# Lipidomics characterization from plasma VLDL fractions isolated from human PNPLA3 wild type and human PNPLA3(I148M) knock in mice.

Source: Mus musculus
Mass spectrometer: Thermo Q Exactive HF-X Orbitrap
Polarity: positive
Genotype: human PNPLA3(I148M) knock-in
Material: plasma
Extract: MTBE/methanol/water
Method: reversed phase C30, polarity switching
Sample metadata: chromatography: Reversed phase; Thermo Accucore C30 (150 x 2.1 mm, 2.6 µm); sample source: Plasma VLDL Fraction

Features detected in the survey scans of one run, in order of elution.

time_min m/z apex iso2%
19.91 939.6852 1.9e5 -
19.91 340.3324 1.9e5 -
19.91 214.1802 1.8e5 -
19.91 329.1572 1.3e5 -
19.91 228.1457 1.2e5 -
19.91 288.9219 1.2e5 -
19.93 817.7126 2.3e5 -
19.93 282.1175 1.9e5 -
19.93 766.7180 1.7e5 -
19.93 335.2192 1.5e5 -
19.93 264.1812 1.3e5 -
19.94 947.7113 2.2e5 -
19.94 477.4783 2.1e5 -
19.94 407.3349 1.5e5 -
19.96 940.8814 1.7e5 -
19.96 240.1707 1.6e5 -
19.96 746.5638 1.5e5 -
19.96 686.6565 1.5e5 -
19.96 338.1079 1.4e5 -
19.96 270.1560 1.4e5 -
19.97 215.0791 4.8e5 -
19.97 965.7922 4.6e5 -
19.97 425.3666 2.1e5 -
19.97 372.2802 2.0e5 -
19.97 637.6249 1.8e5 -
19.97 323.1826 1.8e5 -
19.97 261.2424 1.8e5 -
19.99 1020.8031 3.0e5 -
19.99 369.3504 2.1e5 -
19.99 293.1721 2.0e5 -
19.99 1012.8149 1.9e5 -
19.99 240.1082 1.5e5 -
19.99 258.1562 1.5e5 -
20.00 965.7012 5.6e5 -
20.00 241.0957 2.8e5 -
20.00 432.2807 1.9e5 -
20.00 311.1447 1.7e5 -
20.00 545.5411 1.6e5 -
20.00 236.1947 1.6e5 -
20.00 618.6385 1.3e5 -
20.02 877.7833 2.6e5 -
20.02 665.5999 2.4e5 -
20.02 713.6563 2.0e5 -
20.02 518.2596 1.8e5 -
20.02 542.4269 1.7e5 -
20.02 341.1569 1.6e5 -
20.02 321.2643 1.5e5 -
20.03 205.0749 2.1e5 -
20.03 263.1493 1.7e5 -
20.05 272.1549 3.3e5 -
20.05 270.1425 2.0e5 -
20.05 309.2035 2.0e5 -
20.05 420.3320 1.9e5 -
20.05 323.1454 1.9e5 -
20.05 830.7198 1.8e5 -
20.05 294.9390 1.8e5 -
20.05 751.6332 1.7e5 -
20.05 691.6117 1.5e5 -
20.05 245.1361 1.5e5 -
20.08 770.6904 2.2e5 -
20.08 628.5003 1.8e5 -
20.08 791.6904 1.5e5 -
20.09 295.2128 1.9e5 -
20.09 351.3298 1.8e5 -
20.09 373.1834 1.4e5 -
20.09 267.1436 1.4e5 -
20.10 1065.8244 3.6e5 -
20.10 966.7957 3.4e5 -
20.10 939.7780 2.8e5 -
20.10 719.6507 1.7e5 -
20.10 365.1923 1.7e5 -
20.12 847.6802 2.5e5 -
20.12 224.9324 1.8e5 -
20.12 272.1855 1.6e5 -
20.13 923.7123 4.6e5 -
20.13 1039.8076 4.6e5 -
20.13 204.1596 2.0e5 -
20.13 215.1755 2.0e5 -
20.13 740.5780 1.6e5 -
20.13 297.1671 1.6e5 -
20.13 251.1252 1.4e5 -
20.13 444.3238 1.4e5 -
20.13 245.1609 1.2e5 -
20.13 672.5264 1.2e5 -
20.15 276.1068 3.1e5 -
20.15 325.1984 2.1e5 -
20.15 989.7959 1.9e5 -
20.15 339.2139 1.5e5 -
20.15 261.2424 1.4e5 -
20.15 230.2478 1.3e5 -
20.15 278.2689 1.3e5 -
20.16 227.1869 2.5e5 -
20.16 270.1425 1.7e5 -
20.16 859.7611 1.5e5 -
20.18 932.7712 4.4e5 -
20.18 202.1438 3.8e5 -
20.18 283.2244 3.2e5 -
20.18 743.6786 2.0e5 -
20.18 673.6975 1.8e5 -
20.18 231.1199 1.8e5 -
20.18 409.1984 1.8e5 -
20.18 240.1531 1.5e5 -
20.19 823.6798 4.6e5 -
20.19 941.7005 3.3e5 -
20.19 986.8901 3.0e5 -
20.19 761.6719 2.2e5 -
20.19 421.3520 2.2e5 -
20.19 268.1400 2.0e5 -
20.19 311.2558 1.7e5 -
20.21 237.1337 2.4e5 -
20.21 249.1556 2.2e5 -
20.21 856.7407 2.2e5 -
20.21 327.1778 2.0e5 -
20.21 797.6638 1.9e5 -
20.22 360.1807 1.6e5 -
20.22 717.7238 1.6e5 -
20.24 210.0986 1.7e5 -
20.24 302.2336 1.3e5 -
20.25 679.6355 2.3e5 -
20.25 385.2925 1.9e5 -
20.26 213.1097 3.5e5 -
20.26 226.9515 3.4e5 -
20.26 942.7040 2.1e5 -
20.26 308.2433 2.0e5 -
20.26 384.3473 1.9e5 -
20.26 713.6566 1.8e5 -
20.26 204.1238 1.5e5 -
20.28 915.7770 4.5e5 -
20.28 232.1545 2.5e5 -
20.28 765.7201 2.5e5 -
20.28 891.6844 2.4e5 -
20.28 301.1621 2.3e5 -
20.28 323.2187 1.5e5 -
20.29 880.7190 4.0e5 -
20.29 207.0854 3.4e5 -
20.29 248.1242 2.2e5 -
20.29 937.7987 2.0e5 -
20.29 217.6841 1.6e5 -
20.31 997.8045 5.6e5 -
20.31 496.3850 1.7e5 -
20.31 392.2879 1.7e5 -
20.31 373.1831 1.7e5 -
20.32 619.5966 5.0e5 -
20.32 589.6034 4.8e5 -
20.32 415.3033 3.1e5 -
20.32 290.2338 2.2e5 -
20.32 287.1466 2.1e5 -
20.32 337.2345 2.1e5 -
20.32 257.1360 1.8e5 -
20.32 313.1982 1.6e5 -
20.34 1015.8113 4.7e5 -
20.34 406.3292 4.2e5 -
20.34 210.1795 2.5e5 -
20.34 938.7981 2.2e5 -
20.34 265.0035 2.2e5 -
20.34 244.1405 1.9e5 -
20.34 814.7149 1.9e5 -
20.34 295.2492 1.9e5 -
20.34 277.2020 1.8e5 -
20.34 739.7032 1.6e5 -
20.34 340.3320 1.5e5 -
20.34 587.5880 1.5e5 -
20.35 739.5732 3.6e5 -
20.35 309.1305 2.1e5 -
20.35 263.1492 2.0e5 -
20.35 224.9339 2.0e5 -
20.35 615.4876 1.9e5 -
20.35 791.6901 1.9e5 -
20.35 212.1757 1.7e5 -
20.37 850.6984 5.2e5 -
20.37 917.6996 4.2e5 -
20.37 224.1876 2.6e5 -
20.37 210.1602 2.5e5 -
20.37 224.1944 2.0e5 -
20.37 483.2720 1.9e5 -
20.37 637.6246 1.9e5 -
20.37 659.6035 1.9e5 -
20.37 719.6505 1.9e5 -
20.37 240.1705 1.8e5 -
20.40 882.7552 5.3e5 -
20.40 313.9961 2.0e5 -
20.41 392.3135 3.4e5 -
20.41 510.4044 2.3e5 -
20.41 918.7035 2.2e5 -
20.41 311.2556 1.9e5 -
20.41 252.1449 1.5e5 -
20.42 760.6667 4.8e5 -
20.42 919.7580 2.4e5 -
20.42 291.2539 2.1e5 -
20.46 1022.8210 3.1e5 -
20.46 542.4268 2.8e5 -
20.46 675.6589 2.3e5 -
20.46 549.5368 2.2e5 -
20.46 266.1474 1.7e5 -
20.47 967.7163 4.0e5 -
20.47 280.0967 3.9e5 -
20.47 263.1250 3.5e5 -
20.47 236.9421 3.3e5 -
20.47 269.1605 3.0e5 -
20.47 339.1775 2.9e5 -
20.47 236.9492 2.6e5 -
20.47 204.1595 2.2e5 -
20.47 900.7843 2.1e5 -
20.47 313.1168 2.1e5 -
20.47 283.2129 2.0e5 -
20.47 286.2376 1.9e5 -
20.47 213.1709 1.8e5 -
20.47 477.4783 1.7e5 -
20.47 243.1815 1.7e5 -
20.48 236.6911 4.8e5 -
20.48 963.8135 4.4e5 -
20.48 1013.8293 4.0e5 -
20.48 891.6842 4.0e5 -
20.48 236.6987 3.3e5 -
20.48 762.6033 2.5e5 -
20.48 265.2023 2.4e5 -
20.48 343.2244 2.2e5 -
20.48 217.6841 2.2e5 -
20.48 432.2806 2.2e5 -
20.48 313.1980 2.0e5 -
20.48 408.3319 1.7e5 -
20.50 806.7241 4.6e5 -
20.50 230.1948 4.6e5 -
20.50 230.4382 4.4e5 -
20.50 661.6615 3.9e5 -
20.50 230.4455 3.4e5 -
20.50 575.5039 3.3e5 -
20.50 759.6736 2.7e5 -
20.50 973.8652 2.7e5 -
20.50 951.8858 2.2e5 -
20.50 311.1825 2.1e5 -
20.51 235.1302 3.0e5 -
20.51 272.9696 2.8e5 -
20.51 976.8011 2.8e5 -
20.51 1077.8813 2.4e5 -
20.51 329.1934 2.1e5 -
20.51 230.1752 2.1e5 -
20.51 438.2277 1.8e5 -
20.51 765.7196 1.8e5 -
20.51 659.6034 1.8e5 -
20.51 267.1567 1.8e5 -
20.51 217.1201 1.7e5 -
20.54 437.1936 2.3e5 -
20.54 226.1298 2.0e5 -
20.54 770.6911 2.0e5 -
20.54 231.1199 1.9e5 -
20.54 406.2928 1.7e5 -
20.54 252.1812 1.7e5 -
20.54 308.2430 1.6e5 -
20.56 889.7256 2.7e5 -
20.56 270.1424 1.9e5 -
20.56 243.1564 1.7e5 -
20.57 517.2566 3.7e5 -
20.57 685.4360 3.1e5 -
20.57 863.7108 2.9e5 -
20.57 864.7141 2.6e5 -
20.57 989.8640 2.3e5 -
20.57 929.7934 2.1e5 -
20.57 282.1175 1.7e5 -
20.59 356.2853 1.5e5 -
20.60 786.6864 3.3e5 -
20.60 223.1175 3.0e5 -
20.60 849.6963 2.1e5 -
20.60 213.1711 1.9e5 -
20.62 766.7191 2.1e5 -
20.62 457.2776 1.9e5 -
20.62 384.3474 1.6e5 -
20.62 219.0859 1.6e5 -
20.62 281.1599 1.5e5 -
20.63 376.3186 4.5e5 -
20.63 288.2534 2.1e5 -
20.65 739.6055 2.8e5 -
20.65 279.1815 2.4e5 -
20.65 390.2979 2.3e5 -
20.65 978.8152 2.3e5 -
20.65 287.1466 2.3e5 -
20.65 637.6249 2.2e5 -
20.65 219.1451 2.1e5 -
20.65 1071.9390 1.8e5 -
20.65 936.7953 1.8e5 -
20.65 337.2344 1.7e5 -
20.65 221.1014 1.4e5 -
20.66 943.7171 4.6e5 -
20.66 277.1283 3.1e5 -
20.66 665.5995 2.7e5 -
20.66 249.1707 2.6e5 -
20.66 230.9424 2.4e5 -
20.66 230.6985 2.2e5 -
20.66 331.2091 1.9e5 -
20.66 212.1757 1.8e5 -
20.66 265.2023 1.5e5 -
20.68 224.1876 4.1e5 -
20.68 964.8134 3.8e5 -
20.68 230.6915 3.2e5 -
20.68 224.4386 2.7e5 -
20.68 725.6882 2.6e5 -
20.68 239.0802 2.6e5 -
20.68 295.2128 2.4e5 -
20.68 990.8273 2.1e5 -
20.68 327.1778 1.9e5 -
20.68 224.4452 1.9e5 -
20.68 407.3349 1.6e5 -
20.68 638.6279 1.5e5 -
20.68 240.1085 1.5e5 -
20.69 224.1945 3.4e5 -
20.69 261.1963 1.8e5 -
20.69 662.6646 1.8e5 -
20.69 743.6778 1.4e5 -
20.71 231.1592 3.1e5 -
20.71 240.1454 2.3e5 -
20.71 369.2977 2.1e5 -
20.71 373.1832 2.1e5 -
20.71 313.9963 1.9e5 -
20.71 212.1395 1.8e5 -
20.72 248.0454 3.1e5 -
20.72 469.3931 1.8e5 -
20.74 996.8030 3.6e5 -
20.74 425.3664 2.5e5 -
20.74 968.8829 2.4e5 -
20.74 232.1546 2.2e5 -
20.74 252.1811 2.0e5 -
20.74 228.1456 2.0e5 -
20.74 329.1569 1.8e5 -
20.74 243.1816 1.6e5 -
20.75 343.2241 2.7e5 -
20.76 891.7761 5.4e5 -
20.76 868.6876 4.2e5 -
20.76 211.6840 4.1e5 -
20.76 364.3422 3.2e5 -
20.76 211.6902 2.9e5 -
20.76 266.1474 2.2e5 -
20.76 263.1492 1.8e5 -
20.78 867.6849 4.6e5 -
20.78 333.1881 4.1e5 -
20.78 785.6887 3.3e5 -
20.78 227.2118 2.8e5 -
20.78 679.6351 2.7e5 -
20.78 211.9350 2.6e5 -
20.78 240.1705 2.6e5 -
20.78 717.7242 2.6e5 -
20.78 438.2276 1.9e5 -
20.79 270.2427 3.6e5 -
20.79 268.1761 3.5e5 -
20.79 213.0869 3.3e5 -
20.79 257.1607 3.2e5 -
20.79 231.1350 3.1e5 -
20.79 746.6610 2.9e5 -
20.79 573.4882 2.8e5 -
20.79 1056.8965 2.6e5 -
20.79 989.8624 2.6e5 -
20.79 211.9409 2.4e5 -
20.79 717.6142 2.3e5 -
20.79 283.0801 2.1e5 -
20.79 323.1456 1.7e5 -
20.81 954.8139 5.7e5 -
20.81 224.9491 5.0e5 -
20.81 294.1551 3.4e5 -
20.81 281.1221 3.1e5 -
20.81 452.3582 3.0e5 -
20.81 719.6509 2.9e5 -
20.81 269.1972 2.7e5 -
20.81 242.1246 1.9e5 -
20.81 549.4838 1.8e5 -
20.82 745.7554 2.4e5 -
20.82 202.1381 2.3e5 -
20.82 283.1871 2.1e5 -
20.82 291.2540 2.1e5 -
20.84 207.1240 5.3e5 -
20.84 1055.8948 4.2e5 -
20.84 953.8218 3.5e5 -
20.84 223.1918 3.3e5 -
20.84 319.2842 3.3e5 -
20.84 637.6244 3.2e5 -
20.84 265.2021 3.2e5 -
20.84 440.3849 3.0e5 -
20.84 325.1617 2.9e5 -
20.84 351.3298 2.7e5 -
20.84 219.0860 2.4e5 -
20.84 204.1594 2.2e5 -
20.84 297.1668 1.8e5 -
20.84 302.2338 1.6e5 -
20.85 991.7690 4.7e5 -
20.85 331.1124 4.6e5 -
20.85 957.8246 4.1e5 -
20.85 339.0516 3.9e5 -
20.85 855.7458 3.9e5 -
20.85 700.6072 3.5e5 -
20.85 317.1569 3.4e5 -
20.85 295.1877 3.0e5 -
20.85 332.1490 2.7e5 -
20.85 281.1593 2.6e5 -
20.85 248.1353 2.6e5 -
20.85 279.1813 2.6e5 -
20.85 293.2699 2.5e5 -
20.85 667.6631 2.5e5 -
20.85 241.0956 2.4e5 -
20.85 255.1449 2.4e5 -
20.85 248.1868 2.3e5 -
20.85 453.3980 1.7e5 -
20.87 265.0907 4.5e5 -
